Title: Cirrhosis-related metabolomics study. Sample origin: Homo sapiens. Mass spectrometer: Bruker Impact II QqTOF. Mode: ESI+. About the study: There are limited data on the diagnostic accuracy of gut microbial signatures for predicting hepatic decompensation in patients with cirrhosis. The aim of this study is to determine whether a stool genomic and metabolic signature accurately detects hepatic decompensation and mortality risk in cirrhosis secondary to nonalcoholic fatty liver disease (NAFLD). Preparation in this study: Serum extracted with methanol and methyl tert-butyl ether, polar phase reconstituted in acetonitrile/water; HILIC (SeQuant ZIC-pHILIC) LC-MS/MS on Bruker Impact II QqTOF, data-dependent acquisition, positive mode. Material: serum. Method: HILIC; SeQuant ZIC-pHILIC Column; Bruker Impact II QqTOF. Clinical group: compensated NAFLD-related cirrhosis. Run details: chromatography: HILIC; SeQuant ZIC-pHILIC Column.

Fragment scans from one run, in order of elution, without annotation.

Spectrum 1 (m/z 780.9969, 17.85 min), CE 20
m/z  Int.
268.998  100
418.990  22
433.004  80
500.995  32
515.011  75
597.010  23
679.009  26

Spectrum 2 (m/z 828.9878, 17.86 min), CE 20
m/z  Int.
268.997  69
351.000  26
418.990  40
433.005  99
434.006  14
500.992  73
501.992  14
515.007  100
516.008  16
582.995  23
597.009  17
664.999  42
679.015  31
747.005  18

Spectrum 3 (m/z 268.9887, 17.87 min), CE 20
m/z  Int.
104.992  100
186.994  10

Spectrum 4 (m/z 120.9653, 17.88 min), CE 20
m/z  Int.
81.031  100

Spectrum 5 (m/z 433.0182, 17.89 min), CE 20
m/z  Int.
104.992  100
186.993  56
268.998  62

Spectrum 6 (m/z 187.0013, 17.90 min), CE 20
m/z  Int.
104.993  100

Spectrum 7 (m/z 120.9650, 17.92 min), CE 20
m/z  Int.
81.031  100

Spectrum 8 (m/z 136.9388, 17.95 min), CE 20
m/z  Int.
81.031  100

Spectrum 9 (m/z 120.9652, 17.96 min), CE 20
m/z  Int.
81.031  100

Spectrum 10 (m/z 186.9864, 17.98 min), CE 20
m/z  Int.
104.992  100

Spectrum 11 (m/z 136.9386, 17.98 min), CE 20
m/z  Int.
81.031  100

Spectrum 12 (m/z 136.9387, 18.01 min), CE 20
m/z  Int.
81.031  100

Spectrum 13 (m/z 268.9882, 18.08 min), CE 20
m/z  Int.
104.992  100
186.994  10

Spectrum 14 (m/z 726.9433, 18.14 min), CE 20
m/z  Int.
284.972  55
300.946  100
316.920  39
448.973  40
464.954  43
546.956  50
562.931  64

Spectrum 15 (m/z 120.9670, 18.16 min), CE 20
m/z  Int.
81.031  100

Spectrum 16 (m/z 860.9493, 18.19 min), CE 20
m/z  Int.
284.972  36
448.977  100
530.983  99
694.988  33
858.988  38
860.951  45

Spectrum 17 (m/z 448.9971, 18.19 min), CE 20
m/z  Int.
104.992  15
120.966  83
122.924  9
122.965  6
136.939  35
186.995  12
202.968  48
204.966  5
218.942  5
268.997  13
284.972  100
285.974  8
286.930  6
286.971  8
300.947  8
366.979  6

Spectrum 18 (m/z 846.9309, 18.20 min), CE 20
m/z  Int.
448.980  90
516.966  82
530.982  100

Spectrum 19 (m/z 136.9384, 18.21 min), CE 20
m/z  Int.
81.032  100

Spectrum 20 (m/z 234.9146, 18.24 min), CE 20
m/z  Int.
136.940  100

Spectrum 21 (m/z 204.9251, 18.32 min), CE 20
m/z  Int.
104.992  36
120.966  100

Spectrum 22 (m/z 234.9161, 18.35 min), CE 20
m/z  Int.
136.939  100

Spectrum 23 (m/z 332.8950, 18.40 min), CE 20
m/z  Int.
136.939  100

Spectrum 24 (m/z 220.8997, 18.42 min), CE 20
m/z  Int.
136.939  100
138.937  18

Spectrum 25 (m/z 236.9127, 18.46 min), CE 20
m/z  Int.
136.939  100
138.937  25

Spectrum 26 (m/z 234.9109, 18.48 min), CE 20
m/z  Int.
136.939  100

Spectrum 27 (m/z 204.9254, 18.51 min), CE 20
m/z  Int.
120.967  100
122.925  96

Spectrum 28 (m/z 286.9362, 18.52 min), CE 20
m/z  Int.
120.966  100
122.923  98
136.938  100

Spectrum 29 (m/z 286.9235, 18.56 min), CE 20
m/z  Int.
120.965  88
122.924  54
136.939  100

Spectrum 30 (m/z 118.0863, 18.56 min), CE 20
m/z  Int.
118.086  100

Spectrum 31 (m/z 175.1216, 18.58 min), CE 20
m/z  Int.
70.066  78
118.086  100

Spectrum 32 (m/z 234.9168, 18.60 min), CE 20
m/z  Int.
136.938  100
138.937  34

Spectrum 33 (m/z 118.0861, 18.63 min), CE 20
m/z  Int.
118.086  100

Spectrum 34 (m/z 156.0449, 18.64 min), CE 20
m/z  Int.
98.976  100

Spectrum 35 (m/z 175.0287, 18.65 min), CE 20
m/z  Int.
70.065  98
118.087  100

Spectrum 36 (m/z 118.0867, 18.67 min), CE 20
m/z  Int.
118.086  100

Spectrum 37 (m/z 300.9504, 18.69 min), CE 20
m/z  Int.
136.939  100

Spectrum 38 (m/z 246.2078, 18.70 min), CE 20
m/z  Int.
246.205  100

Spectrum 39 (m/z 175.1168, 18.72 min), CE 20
m/z  Int.
118.085  100

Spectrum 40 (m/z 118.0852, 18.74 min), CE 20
m/z  Int.
118.086  100

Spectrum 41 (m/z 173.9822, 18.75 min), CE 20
m/z  Int.
70.065  90
118.086  100

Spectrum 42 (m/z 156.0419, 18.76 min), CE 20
m/z  Int.
98.976  100

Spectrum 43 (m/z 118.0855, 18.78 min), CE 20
m/z  Int.
118.087  100

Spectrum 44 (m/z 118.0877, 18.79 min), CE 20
m/z  Int.
118.086  100

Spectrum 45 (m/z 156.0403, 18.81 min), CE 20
m/z  Int.
98.975  100

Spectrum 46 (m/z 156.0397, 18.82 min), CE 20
m/z  Int.
98.975  100

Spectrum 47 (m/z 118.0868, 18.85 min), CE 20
m/z  Int.
118.086  100

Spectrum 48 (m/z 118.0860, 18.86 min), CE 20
m/z  Int.
118.086  100

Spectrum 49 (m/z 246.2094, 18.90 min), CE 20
m/z  Int.
246.205  100

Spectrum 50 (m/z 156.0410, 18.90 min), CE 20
m/z  Int.
98.975  100

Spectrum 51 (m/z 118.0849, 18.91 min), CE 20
m/z  Int.
118.086  100

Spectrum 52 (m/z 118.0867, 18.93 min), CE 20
m/z  Int.
118.086  100

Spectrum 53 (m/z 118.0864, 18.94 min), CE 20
m/z  Int.
118.085  100

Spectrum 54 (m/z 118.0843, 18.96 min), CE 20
m/z  Int.
118.086  100

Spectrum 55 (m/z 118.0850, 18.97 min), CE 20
m/z  Int.
118.086  100

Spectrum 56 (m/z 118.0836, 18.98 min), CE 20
m/z  Int.
118.086  100

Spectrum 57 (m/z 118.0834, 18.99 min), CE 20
m/z  Int.
118.086  100

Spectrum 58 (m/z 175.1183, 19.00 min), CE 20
m/z  Int.
70.065  100

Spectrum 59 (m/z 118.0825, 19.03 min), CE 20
m/z  Int.
118.086  100

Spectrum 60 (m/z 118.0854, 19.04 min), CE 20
m/z  Int.
118.086  100
